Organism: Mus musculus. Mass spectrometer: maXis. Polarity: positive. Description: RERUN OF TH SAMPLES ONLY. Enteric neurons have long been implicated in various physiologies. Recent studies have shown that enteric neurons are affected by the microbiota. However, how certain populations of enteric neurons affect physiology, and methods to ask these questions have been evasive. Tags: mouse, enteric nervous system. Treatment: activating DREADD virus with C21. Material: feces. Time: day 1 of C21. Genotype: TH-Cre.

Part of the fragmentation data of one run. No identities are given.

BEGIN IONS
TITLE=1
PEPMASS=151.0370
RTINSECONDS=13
58.070 15
66.021 14
67.057 7
68.984 74
69.986 23
72.046 7
72.083 16
74.064 8
82.016 22
84.083 63
85.090 7
86.995 100
87.997 18
88.993 7
96.991 20
97.031 9
97.991 10
98.977 12
100.027 32
105.005 36
110.011 46
110.977 16
111.011 12
112.010 7
114.130 78
115.136 8
123.016 20
128.022 58
128.145 11
129.023 13
130.020 10
130.088 14
140.109 20
141.141 28
146.031 10
148.961 8
END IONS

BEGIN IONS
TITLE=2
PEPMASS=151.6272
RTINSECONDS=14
58.069 25
67.055 8
68.986 26
72.047 7
72.084 9
74.063 12
81.037 7
82.017 10
83.000 7
84.083 100
85.089 11
86.099 6
86.995 27
87.997 11
88.993 7
95.061 7
96.047 10
97.031 11
98.978 35
100.024 7
100.114 8
105.006 16
109.054 7
109.080 8
110.010 16
110.038 8
110.978 8
114.130 52
118.924 6
128.022 12
128.145 19
128.988 6
135.033 32
140.108 9
141.141 23
146.032 10
END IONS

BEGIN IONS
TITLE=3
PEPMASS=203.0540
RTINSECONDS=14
70.068 17
72.082 7
84.047 12
84.083 36
95.036 7
95.062 15
96.047 10
98.063 11
98.979 12
99.047 10
102.058 20
102.093 14
110.074 7
112.086 7
114.068 100
114.093 7
116.073 8
123.081 8
126.093 8
128.073 59
130.087 22
138.059 16
138.095 9
140.108 7
142.055 7
142.089 17
144.051 7
144.068 10
156.068 25
156.976 10
157.071 7
158.080 17
164.083 8
175.096 7
201.125 7
203.056 8
END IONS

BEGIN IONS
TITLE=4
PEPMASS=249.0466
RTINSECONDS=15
70.068 23
84.083 82
95.062 29
98.062 22
98.979 25
100.079 27
101.010 68
110.074 21
112.078 29
119.021 40
124.087 21
128.072 17
129.005 100
130.005 16
130.089 23
131.004 19
131.022 24
131.060 16
136.066 19
136.079 21
137.048 17
142.087 31
143.021 96
147.016 47
150.094 33
156.078 18
161.032 46
168.105 26
173.031 15
176.079 16
186.115 61
189.026 18
196.099 41
214.109 27
230.104 15
232.120 65
END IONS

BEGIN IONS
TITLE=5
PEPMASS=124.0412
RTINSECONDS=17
78.037 66
79.044 6
80.052 44
96.047 15
106.032 5
122.025 8
124.042 100
END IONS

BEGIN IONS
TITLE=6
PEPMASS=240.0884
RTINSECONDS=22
70.066 5
83.054 5
84.084 9
93.074 5
94.031 45
101.062 10
110.075 6
112.042 93
121.073 5
122.026 65
123.031 6
123.049 6
128.076 5
134.065 5
135.068 10
136.078 5
139.087 6
140.005 5
140.037 100
141.038 5
147.093 5
148.114 4
150.060 11
151.070 5
152.076 6
160.089 6
163.103 5
166.100 7
179.059 33
180.042 5
180.067 6
181.098 5
182.086 5
192.108 4
193.106 5
212.107 8
END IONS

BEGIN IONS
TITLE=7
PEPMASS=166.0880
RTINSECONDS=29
77.041 9
79.056 4
84.962 32
91.058 4
93.074 7
95.052 4
103.056 90
104.058 9
105.047 5
120.083 100
121.086 9
END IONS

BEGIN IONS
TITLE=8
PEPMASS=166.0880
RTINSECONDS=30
77.041 7
79.057 6
84.962 12
91.056 6
93.072 9
95.052 3
103.056 78
104.060 8
105.049 4
120.083 100
121.087 5
END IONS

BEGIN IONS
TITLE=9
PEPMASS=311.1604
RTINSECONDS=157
84.046 2
84.083 4
101.059 2
110.072 4
111.058 4
112.042 8
120.047 2
133.055 3
148.114 3
149.071 4
149.118 4
167.036 2
176.056 5
193.100 13
194.117 5
209.131 10
211.111 35
212.112 3
253.139 3
293.150 5
295.095 3
309.181 10
311.162 100
END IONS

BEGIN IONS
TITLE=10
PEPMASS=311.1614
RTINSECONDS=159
83.052 7
101.061 6
110.073 4
112.045 4
131.002 4
136.042 5
136.087 5
162.060 3
175.090 4
176.058 9
193.098 22
194.119 5
209.130 19
211.109 29
219.028 3
240.119 4
242.922 4
255.059 4
292.155 4
293.153 7
294.123 4
309.183 21
311.162 100
END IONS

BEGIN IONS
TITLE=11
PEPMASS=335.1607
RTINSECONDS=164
84.084 6
129.106 3
135.058 4
147.119 3
163.088 3
196.109 3
235.073 3
235.110 79
236.112 4
237.118 2
265.089 3
312.918 3
335.162 100
END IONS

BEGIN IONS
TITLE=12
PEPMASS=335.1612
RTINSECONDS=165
84.083 13
116.072 8
119.058 6
120.083 8
123.050 8
135.058 13
136.076 10
141.070 5
151.038 5
178.072 6
189.105 6
226.084 5
226.909 8
235.110 77
236.113 9
238.129 14
248.088 6
280.937 6
306.903 5
335.162 100
END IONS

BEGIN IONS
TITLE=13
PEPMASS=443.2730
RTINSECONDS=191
86.100 9
110.072 9
116.072 7
117.077 6
120.084 4
122.098 5
128.075 5
136.078 4
164.071 4
169.096 6
171.078 5
187.111 4
201.128 9
281.154 4
289.136 5
303.111 4
311.094 4
311.278 4
383.248 9
425.269 16
443.275 100
END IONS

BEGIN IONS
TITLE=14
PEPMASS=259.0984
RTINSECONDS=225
84.963 6
99.011 5
107.054 16
131.004 16
139.041 100
149.015 7
153.058 5
167.024 4
182.058 5
END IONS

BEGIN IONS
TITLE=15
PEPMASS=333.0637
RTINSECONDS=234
231.082 9
333.064 100
END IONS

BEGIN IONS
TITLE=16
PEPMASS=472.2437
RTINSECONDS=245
84.082 6
131.089 5
159.117 6
166.088 7
168.064 7
180.104 100
181.107 23
187.121 6
286.121 5
294.084 5
303.174 24
304.170 11
325.014 5
347.160 33
348.162 7
454.254 5
END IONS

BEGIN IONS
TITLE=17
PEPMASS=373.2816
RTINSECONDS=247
98.072 3
100.974 4
126.131 3
128.084 7
150.130 9
151.112 3
167.156 8
168.142 4
198.068 3
199.148 3
206.166 5
223.194 11
224.179 18
238.157 3
241.208 3
242.195 4
269.194 3
270.973 4
306.995 3
355.137 5
355.271 8
356.280 3
371.223 3
373.282 100
END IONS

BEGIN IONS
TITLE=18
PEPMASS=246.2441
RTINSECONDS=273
70.068 8
84.965 5
88.078 7
98.978 5
106.088 12
124.088 13
125.088 5
202.108 4
202.219 7
228.233 26
244.214 5
246.245 100
END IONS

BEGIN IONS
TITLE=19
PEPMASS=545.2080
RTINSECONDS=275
184.076 7
279.210 4
393.209 4
411.218 12
411.291 14
423.290 4
429.237 4
429.304 21
430.241 4
430.302 7
447.238 8
456.893 3
509.193 4
525.322 4
526.327 5
527.198 17
528.198 8
531.181 4
543.328 100
545.210 6
END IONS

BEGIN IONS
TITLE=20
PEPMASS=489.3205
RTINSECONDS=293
84.084 17
128.074 30
128.107 14
130.088 30
131.088 12
133.102 12
145.103 13
159.119 21
173.135 20
175.150 19
183.186 28
187.151 19
191.143 12
192.142 13
201.131 23
255.173 61
256.176 14
259.133 17
276.164 16
304.153 11
327.199 29
360.213 12
367.185 12
377.244 12
389.209 14
404.232 16
405.237 18
410.271 16
417.242 13
428.281 17
445.306 17
447.247 13
463.243 12
473.301 100
474.305 23
489.324 13
END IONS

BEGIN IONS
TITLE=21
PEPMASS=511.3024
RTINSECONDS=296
119.088 1
171.114 1
175.146 2
225.100 1
229.157 1
267.177 1
411.228 1
412.235 2
429.227 2
442.271 1
447.246 7
448.248 3
451.245 2
464.233 1
465.252 13
466.257 2
483.271 4
493.257 1
509.287 2
511.303 100
END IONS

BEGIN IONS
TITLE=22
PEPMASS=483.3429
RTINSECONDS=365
144.069 6
435.254 15
436.256 6
481.270 6
481.328 7
483.346 100
END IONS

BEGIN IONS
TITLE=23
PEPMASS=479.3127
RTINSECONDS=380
479.315 100
END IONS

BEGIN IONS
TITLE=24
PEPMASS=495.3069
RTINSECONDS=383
90.980 19
105.075 18
184.077 54
493.298 30
495.313 100
END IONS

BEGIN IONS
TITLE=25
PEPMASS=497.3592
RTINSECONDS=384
159.117 3
184.077 7
217.201 4
369.802 4
409.342 4
439.360 4
495.310 17
497.361 100
END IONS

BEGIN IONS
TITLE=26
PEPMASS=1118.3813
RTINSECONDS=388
495.355 4
497.359 45
498.363 12
644.009 100
645.016 20
END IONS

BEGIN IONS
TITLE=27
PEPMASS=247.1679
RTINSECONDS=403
84.963 5
107.063 8
124.089 100
125.091 10
134.985 5
148.090 16
165.115 5
END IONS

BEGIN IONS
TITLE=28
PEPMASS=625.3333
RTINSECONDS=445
477.990 5
540.006 13
558.016 4
622.029 100
623.032 27
END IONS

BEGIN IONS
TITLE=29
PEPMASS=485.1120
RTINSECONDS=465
319.108 6
375.179 6
485.112 100
END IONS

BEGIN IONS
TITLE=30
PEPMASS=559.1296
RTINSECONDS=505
80.952 2
285.003 1
301.054 1
357.070 2
559.131 100
END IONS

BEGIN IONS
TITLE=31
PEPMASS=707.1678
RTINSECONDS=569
284.815 2
300.064 1
355.065 2
356.071 3
357.067 2
373.110 3
374.080 1
429.097 1
707.168 100
END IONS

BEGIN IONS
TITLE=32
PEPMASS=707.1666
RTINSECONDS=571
184.892 1
223.069 1
225.059 1
267.005 1
283.053 1
284.816 1
285.011 1
287.011 1
299.068 1
300.065 1
301.069 1
342.775 1
355.069 1
356.077 1
357.067 2
358.074 1
361.027 1
704.542 1
707.167 100
END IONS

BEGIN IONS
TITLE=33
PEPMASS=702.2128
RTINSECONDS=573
184.894 17
223.066 49
224.072 11
225.046 12
266.999 13
281.052 12
284.814 20
285.013 24
286.008 14
299.062 56
300.066 12
341.024 11
355.071 100
356.072 48
357.071 24
359.029 31
360.033 22
371.097 15
373.100 18
430.096 21
END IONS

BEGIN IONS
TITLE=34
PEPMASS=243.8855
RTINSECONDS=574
107.063 13
115.965 5
124.089 100
133.977 7
135.970 5
148.089 17
165.112 6
202.873 8
210.887 14
228.895 13
230.892 6
END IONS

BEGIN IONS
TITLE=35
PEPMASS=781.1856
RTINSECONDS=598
73.049 1
107.968 1
223.067 2
225.046 2
268.997 1
281.054 2
283.057 1
285.010 1
287.012 1
299.067 2
300.064 1
301.059 1
301.100 1
342.775 1
355.072 4
356.074 3
357.071 4
358.069 1
359.027 2
360.031 1
361.027 2
363.031 1
371.109 1
373.104 1
429.088 1
431.083 1
781.186 100
END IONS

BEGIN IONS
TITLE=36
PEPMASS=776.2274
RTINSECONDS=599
73.050 5
80.950 6
82.948 4
123.083 4
149.048 6
167.060 12
190.904 4
223.065 18
224.068 5
225.041 7
267.008 10
281.054 14
282.052 6
284.820 6
285.013 27
286.013 7
297.083 13
299.064 32
300.066 12
301.056 4
341.020 16
355.072 100
356.069 26
357.071 17
359.032 32
360.026 13
361.027 8
371.099 37
372.105 7
373.086 8
415.037 4
417.035 4
429.085 18
430.097 7
446.126 5
503.107 8
END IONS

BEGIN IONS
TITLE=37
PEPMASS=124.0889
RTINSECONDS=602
77.041 7
79.059 7
92.054 5
95.051 8
105.052 8
106.067 25
107.076 25
120.086 10
121.089 18
122.099 100
124.088 37
END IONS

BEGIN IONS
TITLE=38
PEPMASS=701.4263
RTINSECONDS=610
123.044 5
181.085 5
197.079 7
237.109 5
355.071 13
356.075 5
357.073 5
371.101 9
429.084 6
698.483 11
701.430 100
END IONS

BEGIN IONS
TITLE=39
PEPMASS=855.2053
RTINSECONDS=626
149.048 6
193.090 3
221.090 3
223.067 11
224.065 5
239.098 3
267.002 5
281.050 3
285.014 8
287.010 3
298.084 3
299.063 18
300.065 10
301.065 8
341.023 6
342.020 3
355.073 30
356.074 34
357.073 35
358.072 15
359.028 12
360.028 15
361.028 11
362.036 3
371.103 17
372.102 12
373.099 19
374.098 5
429.088 9
430.091 11
431.090 7
433.085 3
445.126 3
446.127 3
447.127 4
855.203 100
END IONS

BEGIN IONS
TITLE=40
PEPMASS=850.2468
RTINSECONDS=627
73.049 4
149.047 5
167.055 4
223.063 11
224.069 8
225.045 7
239.096 4
240.100 5
267.004 9
281.052 13
282.055 5
283.051 4
285.011 11
286.008 6
297.084 7
299.063 28
300.064 6
301.061 4
341.018 7
342.016 5
355.072 100
356.075 27
357.067 19
358.069 4
359.033 22
360.031 6
361.028 8
371.103 25
372.101 11
373.097 10
374.082 4
415.037 6
429.089 21
430.092 11
445.126 7
446.123 4
END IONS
